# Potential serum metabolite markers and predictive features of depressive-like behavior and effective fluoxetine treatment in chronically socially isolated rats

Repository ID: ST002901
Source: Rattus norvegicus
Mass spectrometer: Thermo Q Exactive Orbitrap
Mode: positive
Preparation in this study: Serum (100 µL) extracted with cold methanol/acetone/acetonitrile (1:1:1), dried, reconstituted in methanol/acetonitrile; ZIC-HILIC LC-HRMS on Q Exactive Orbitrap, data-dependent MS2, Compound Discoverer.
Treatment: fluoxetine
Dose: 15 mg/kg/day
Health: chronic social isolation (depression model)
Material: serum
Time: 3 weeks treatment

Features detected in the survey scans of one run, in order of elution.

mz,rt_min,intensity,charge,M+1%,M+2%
125.0758,11.33,3.7e5,-,-,-
724.8827,11.33,3.7e5,-,-,-
773.3807,11.33,3.5e5,-,-,-
105.0361,11.33,3.4e5,-,-,-
131.9978,11.33,2.5e5,-,-,-
160.0341,11.33,2.4e5,-,-,-
158.9527,11.33,2.0e5,-,-,-
860.8543,11.33,1.9e5,-,-,-
105.0302,11.33,1.8e5,-,-,-
676.3767,11.33,1.7e5,-,-,-
62.9812,11.33,1.3e5,-,-,-
90.9740,11.39,1.0e6,-,-,-
158.9570,11.39,7.2e5,-,-,-
294.9208,11.39,3.8e5,-,-,-
64.0104,11.39,3.5e5,-,-,-
581.9066,11.39,3.5e5,-,-,-
64.0023,11.39,2.1e5,-,-,-
70.5400,11.39,1.8e5,-,-,-
64.0199,11.39,1.8e5,-,-,-
162.0498,11.39,1.7e5,-,-,-
64.0290,11.39,1.7e5,-,-,-
78.0939,11.39,1.4e5,-,-,-
64.0253,11.39,1.3e5,-,-,-
64.0063,11.39,1.2e5,-,-,-
83.0214,11.39,1.2e5,-,-,-
64.0049,11.39,1.1e5,-,-,-
155.0616,11.44,1.5e6,-,-,-
432.9169,11.44,1.5e6,-,-,-
355.0454,11.44,1.2e6,-,-,-
719.9370,11.44,1.2e6,-,-,-
636.8785,11.44,1.0e6,-,-,-
771.3501,11.44,9.2e5,-,-,-
177.0743,11.44,8.6e5,-,-,-
287.0582,11.44,8.4e5,-,-,-
813.3803,11.44,6.8e5,-,-,-
158.9582,11.44,6.5e5,-,-,-
90.9797,11.44,6.3e5,-,-,-
532.8936,11.44,6.0e5,-,-,-
90.9722,11.44,5.0e5,-,-,-
607.8882,11.44,4.8e5,-,-,-
873.8308,11.44,3.6e5,-,-,-
362.9066,11.44,3.4e5,-,-,-
85.6483,11.44,3.2e5,-,-,-
573.8949,11.44,2.5e5,-,-,-
420.8838,11.44,2.4e5,-,-,-
90.9815,11.44,1.8e5,-,-,-
73.7333,11.44,1.7e5,-,-,-
64.0295,11.44,1.6e5,-,-,-
64.0226,11.44,1.5e5,-,-,-
226.9772,11.44,1.4e5,-,-,-
124.7234,11.44,1.4e5,-,-,-
458.9439,11.44,1.4e5,-,-,-
90.9858,11.44,1.3e5,-,-,-
105.0534,11.44,1.3e5,-,-,-
526.9309,11.44,1.3e5,-,-,-
105.0715,11.44,9.5e4,-,-,-
144.1016,11.49,1.3e6,-,-,-
737.3562,11.55,7.2e5,2,70,-
709.8694,11.55,6.6e5,-,-,-
78.0946,11.55,4.9e5,-,-,-
64.0195,11.55,4.2e5,-,-,-
85.6488,11.55,3.2e5,-,-,-
64.0216,11.55,2.8e5,-,-,-
294.9248,11.55,2.7e5,-,-,-
64.0110,11.55,2.6e5,-,-,-
184.0939,11.55,2.5e5,-,-,-
105.0347,11.55,2.5e5,-,-,-
105.0491,11.55,2.3e5,-,-,-
812.3516,11.55,2.3e5,2,69,-
746.8870,11.55,2.0e5,-,-,-
744.3643,11.55,1.7e5,-,-,-
105.0333,11.55,1.7e5,-,-,-
226.9221,11.55,1.3e5,-,-,-
818.8561,11.55,1.2e5,-,-,-
556.8583,11.55,1.1e5,-,-,-
354.8941,11.55,4.9e4,-,-,-
600.8808,11.60,1.6e6,1,9,-
289.9648,11.60,1.6e6,-,-,-
784.8640,11.60,1.2e6,1,12,-
805.3438,11.60,1.2e6,-,-,-
110.0268,11.60,1.2e6,-,-,-
140.0678,11.60,1.1e6,-,-,-
811.8497,11.60,9.1e5,1,17,-
852.8507,11.60,9.0e5,-,-,-
777.8557,11.60,7.9e5,-,-,-
743.8625,11.60,7.1e5,-,-,-
839.3378,11.60,7.1e5,2,158,-
669.3698,11.60,7.0e5,-,-,-
474.9388,11.60,7.0e5,-,-,-
703.3631,11.60,6.9e5,-,-,-
845.8432,11.60,6.5e5,-,-,-
635.3754,11.60,6.3e5,-,-,-
675.8757,11.60,6.0e5,-,-,-
406.9515,11.60,5.8e5,-,-,-
873.3303,11.60,5.5e5,-,-,-
772.8526,11.60,5.5e5,-,-,-
641.8825,11.60,5.2e5,-,-,-
430.8820,11.60,4.9e5,-,-,-
542.9258,11.60,4.8e5,-,-,-
879.8365,11.60,4.1e5,-,-,-
